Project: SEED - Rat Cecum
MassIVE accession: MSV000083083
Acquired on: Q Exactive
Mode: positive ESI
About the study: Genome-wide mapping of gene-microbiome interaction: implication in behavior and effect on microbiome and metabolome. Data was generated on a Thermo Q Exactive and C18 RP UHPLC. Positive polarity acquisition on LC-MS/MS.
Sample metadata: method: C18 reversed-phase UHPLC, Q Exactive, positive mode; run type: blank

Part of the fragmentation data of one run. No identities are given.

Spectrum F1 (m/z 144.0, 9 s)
85.0: 100
97.0: 5
102.9: 6
103.0: 20
120.0: 20
121.0: 8
122.0: 8
122.0: 26
144.0: 6
144.1: 7

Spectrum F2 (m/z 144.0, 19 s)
85.0: 100
97.0: 8
102.9: 5
103.0: 16
120.0: 17
121.0: 6
122.0: 2
122.0: 22
144.0: 5
144.1: 4

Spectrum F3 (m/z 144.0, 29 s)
85.0: 100
97.0: 8
102.9: 4
103.0: 19
120.0: 26
121.0: 7
122.0: 4
122.0: 29
144.1: 4

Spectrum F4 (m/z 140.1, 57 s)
57.0: 15
74.1: 67
80.9: 13
99.0: 3
114.1: 6
116.0: 2
117.0: 64
118.0: 3
140.0: 31
140.1: 100

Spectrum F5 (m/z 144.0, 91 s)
85.0: 100
97.0: 10
103.0: 17
120.0: 22
121.0: 5
122.0: 2
122.0: 28

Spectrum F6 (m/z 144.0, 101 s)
85.0: 100
97.0: 9
103.0: 18
120.0: 24
121.0: 4
122.0: 28

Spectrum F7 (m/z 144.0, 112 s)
85.0: 100
97.0: 11
103.0: 18
120.0: 29
121.0: 4
122.0: 4
122.0: 35

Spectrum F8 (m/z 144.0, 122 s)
79.0: 2
85.0: 100
97.0: 13
102.0: 3
103.0: 17
120.0: 42
121.0: 6
122.0: 6
122.0: 37

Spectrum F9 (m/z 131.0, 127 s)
71.9: 14
72.0: 29
72.9: 100
89.9: 16
90.9: 39
107.9: 17
109.0: 4
114.0: 54
126.0: 17
131.0: 8

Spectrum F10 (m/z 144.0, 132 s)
79.0: 2
85.0: 100
97.0: 10
102.0: 4
103.0: 15
120.0: 41
121.0: 5
122.0: 6
122.0: 35
144.1: 2

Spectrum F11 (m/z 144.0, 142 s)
61.0: 2
79.0: 5
85.0: 100
97.0: 20
102.0: 2
103.0: 18
120.0: 53
121.0: 2
122.0: 5
122.0: 53

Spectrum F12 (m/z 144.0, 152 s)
61.0: 3
79.0: 3
85.0: 100
97.0: 18
102.0: 3
103.0: 18
120.0: 58
121.0: 5
122.0: 9
122.0: 55

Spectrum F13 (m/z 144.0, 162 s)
61.0: 5
79.0: 3
85.0: 100
97.0: 16
102.0: 3
103.0: 16
120.0: 47
121.0: 3
122.0: 11
122.0: 56

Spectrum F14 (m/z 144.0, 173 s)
61.0: 7
62.9: 3
79.0: 5
85.0: 100
97.0: 23
103.0: 17
120.0: 60
121.0: 7
122.0: 13
122.0: 64

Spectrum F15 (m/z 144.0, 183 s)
61.0: 6
79.0: 4
79.0: 6
85.0: 100
97.0: 20
103.0: 18
120.0: 55
121.0: 3
122.0: 11
122.0: 57

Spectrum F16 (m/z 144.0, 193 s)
61.0: 9
79.0: 8
85.0: 100
97.0: 16
102.0: 4
103.0: 18
120.0: 60
121.0: 3
122.0: 14
122.0: 76

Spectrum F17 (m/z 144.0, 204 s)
61.0: 8
79.0: 9
85.0: 100
97.0: 21
102.0: 9
103.0: 19
120.0: 64
121.0: 4
122.0: 23
122.0: 84

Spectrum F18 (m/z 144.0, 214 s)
61.0: 15
79.0: 7
79.0: 11
85.0: 100
97.0: 24
103.0: 16
120.0: 71
121.0: 4
122.0: 28
122.0: 92

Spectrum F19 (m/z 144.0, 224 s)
61.0: 10
79.0: 4
79.0: 16
85.0: 100
97.0: 26
102.0: 4
103.0: 16
120.0: 75
122.0: 29
122.0: 97

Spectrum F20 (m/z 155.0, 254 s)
72.0: 13
72.9: 59
90.9: 18
109.0: 3
114.0: 100
132.0: 37

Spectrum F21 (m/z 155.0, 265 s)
72.0: 12
72.9: 61
90.9: 18
109.0: 3
114.0: 100
132.0: 36

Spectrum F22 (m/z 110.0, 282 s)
67.1: 2
69.0: 2
72.9: 3
78.0: 12
87.0: 100
87.5: 6
96.0: 9
98.5: 3
110.1: 6
110.1: 36

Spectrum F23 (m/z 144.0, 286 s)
61.0: 10
62.9: 21
85.0: 57
97.0: 13
103.0: 8
104.0: 12
120.0: 30
121.0: 8
122.0: 100
122.0: 67

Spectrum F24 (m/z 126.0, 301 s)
57.0: 6
72.0: 5
84.0: 2
85.0: 100
103.0: 16
121.0: 5
126.1: 3

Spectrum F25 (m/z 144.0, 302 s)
61.0: 6
62.9: 16
79.0: 7
85.0: 40
97.0: 8
104.0: 14
120.0: 14
121.0: 9
122.0: 100
122.0: 45

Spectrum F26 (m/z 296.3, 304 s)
85.0: 13
129.2: 6
176.9: 20
194.9: 5
204.8: 5
204.9: 25
214.9: 20
232.9: 100
250.9: 59
296.3: 94

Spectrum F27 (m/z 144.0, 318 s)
61.0: 9
62.9: 20
79.0: 10
85.0: 38
88.0: 9
97.0: 9
104.0: 16
120.0: 15
122.0: 100
122.0: 48

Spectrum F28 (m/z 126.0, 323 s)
57.0: 6
72.0: 4
84.0: 2
85.0: 100
102.9: 2
103.0: 16
121.0: 4
126.1: 4

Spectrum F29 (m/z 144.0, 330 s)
61.0: 12
62.9: 21
79.0: 13
85.0: 33
88.0: 9
104.0: 8
120.0: 13
121.0: 7
122.0: 100
122.0: 44

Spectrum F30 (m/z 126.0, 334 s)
57.0: 6
72.0: 5
84.1: 2
85.0: 100
102.9: 2
103.0: 16
121.0: 5
126.1: 4

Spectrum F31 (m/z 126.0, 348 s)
57.0: 7
72.0: 5
84.0: 2
85.0: 100
103.0: 18
121.0: 5
126.1: 4
126.1: 2

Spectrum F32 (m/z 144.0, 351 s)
61.0: 12
62.9: 19
79.0: 22
85.0: 33
88.0: 8
103.0: 7
104.0: 12
120.0: 11
122.0: 100
122.0: 34

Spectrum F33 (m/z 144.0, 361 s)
61.0: 12
62.9: 16
70.0: 7
79.0: 20
85.0: 35
88.0: 10
104.0: 14
120.0: 4
122.0: 100
122.0: 39

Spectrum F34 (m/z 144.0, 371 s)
61.0: 8
62.9: 13
79.0: 25
85.0: 33
88.0: 15
104.0: 10
120.0: 10
121.0: 8
122.0: 100
122.0: 32

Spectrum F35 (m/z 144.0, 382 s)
61.0: 10
62.9: 15
79.0: 34
85.0: 25
88.0: 15
104.0: 11
120.0: 8
121.0: 4
122.0: 100
122.0: 19

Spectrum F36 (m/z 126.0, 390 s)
57.0: 6
72.0: 5
84.0: 3
85.0: 100
103.0: 18
121.0: 6
126.1: 8
126.1: 3

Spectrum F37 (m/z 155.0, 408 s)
72.0: 5
72.9: 57
90.9: 20
109.0: 3
114.0: 100
132.0: 37

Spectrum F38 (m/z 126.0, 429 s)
57.0: 5
72.0: 5
84.0: 7
84.1: 4
85.0: 100
103.0: 14
121.0: 6
126.1: 13
126.1: 7
126.1: 3

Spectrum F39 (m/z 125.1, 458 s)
83.1: 10
84.0: 9
84.1: 7
85.0: 34
103.0: 6
107.1: 5
117.0: 4
125.1: 32
125.1: 100
125.1: 22

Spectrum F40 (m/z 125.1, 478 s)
83.1: 10
84.0: 10
84.1: 8
85.0: 16
103.0: 4
107.1: 8
125.1: 39
125.1: 100
125.1: 24
125.1: 3

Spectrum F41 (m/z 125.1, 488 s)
83.1: 9
84.0: 11
84.1: 9
85.0: 12
107.1: 7
117.0: 7
125.1: 39
125.1: 100
125.1: 24
125.1: 5

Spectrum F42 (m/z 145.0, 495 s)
62.9: 17
104.0: 13
121.0: 3
122.0: 100
145.0: 4

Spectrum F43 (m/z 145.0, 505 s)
62.9: 17
104.0: 15
122.0: 100
145.0: 3

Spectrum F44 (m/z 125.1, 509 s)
83.1: 11
84.0: 10
84.1: 10
85.0: 2
107.1: 6
117.0: 4
125.1: 30
125.1: 100
125.1: 27
125.1: 4

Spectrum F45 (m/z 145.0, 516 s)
62.9: 21
104.0: 13
122.0: 100
145.0: 3

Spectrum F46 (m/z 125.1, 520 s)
83.1: 12
84.0: 11
84.1: 9
97.1: 2
107.1: 5
117.0: 3
125.1: 36
125.1: 100
125.1: 22
125.1: 3

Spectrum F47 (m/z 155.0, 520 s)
72.9: 57
90.9: 18
109.0: 3
114.0: 100
132.0: 39

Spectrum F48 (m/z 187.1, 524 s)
83.1: 7
88.0: 47
103.1: 7
123.0: 53
123.1: 6
146.0: 10
160.0: 6
170.1: 6
187.1: 21
187.1: 100

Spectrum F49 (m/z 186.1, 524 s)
88.0: 24
101.3: 5
105.8: 5
121.0: 7
123.0: 36
132.3: 5
186.1: 7
186.1: 100
186.2: 23
186.2: 8

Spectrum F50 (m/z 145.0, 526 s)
62.9: 19
104.0: 14
122.0: 100
145.0: 4

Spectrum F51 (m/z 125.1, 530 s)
57.9: 2
83.1: 10
84.0: 9
84.1: 10
107.1: 5
117.0: 5
125.1: 36
125.1: 100
125.1: 22
125.1: 4

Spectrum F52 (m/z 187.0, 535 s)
83.1: 9
88.0: 39
89.8: 5
111.3: 5
121.0: 5
123.0: 54
146.0: 19
175.2: 4
187.1: 32
187.1: 100

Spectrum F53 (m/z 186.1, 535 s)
83.1: 3
88.0: 14
105.0: 4
122.0: 3
123.0: 24
146.0: 6
186.1: 7
186.1: 100
186.2: 13
186.2: 17

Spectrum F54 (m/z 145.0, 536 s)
62.9: 20
104.0: 13
121.0: 3
122.0: 100
145.0: 4

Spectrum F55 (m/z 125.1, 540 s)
57.9: 2
83.1: 11
84.0: 14
84.1: 9
107.1: 4
117.0: 5
125.1: 39
125.1: 100
125.1: 23
125.1: 3

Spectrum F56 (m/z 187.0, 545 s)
56.2: 4
63.9: 4
83.1: 10
88.0: 34
96.1: 4
123.0: 49
146.0: 19
155.0: 5
187.1: 21
187.1: 100

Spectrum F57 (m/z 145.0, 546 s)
62.9: 16
104.0: 15
121.0: 4
122.0: 100
145.0: 4

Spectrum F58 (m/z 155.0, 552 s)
72.9: 68
90.9: 21
109.0: 3
114.0: 100
126.1: 3
132.0: 39
155.0: 3

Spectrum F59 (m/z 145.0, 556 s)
62.9: 19
104.0: 15
121.0: 2
122.0: 100
145.0: 3

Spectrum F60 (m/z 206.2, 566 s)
91.7: 1
114.0: 3
116.0: 57
134.0: 12
157.0: 2
166.0: 2
173.4: 1
184.0: 7
193.3: 1
206.2: 100
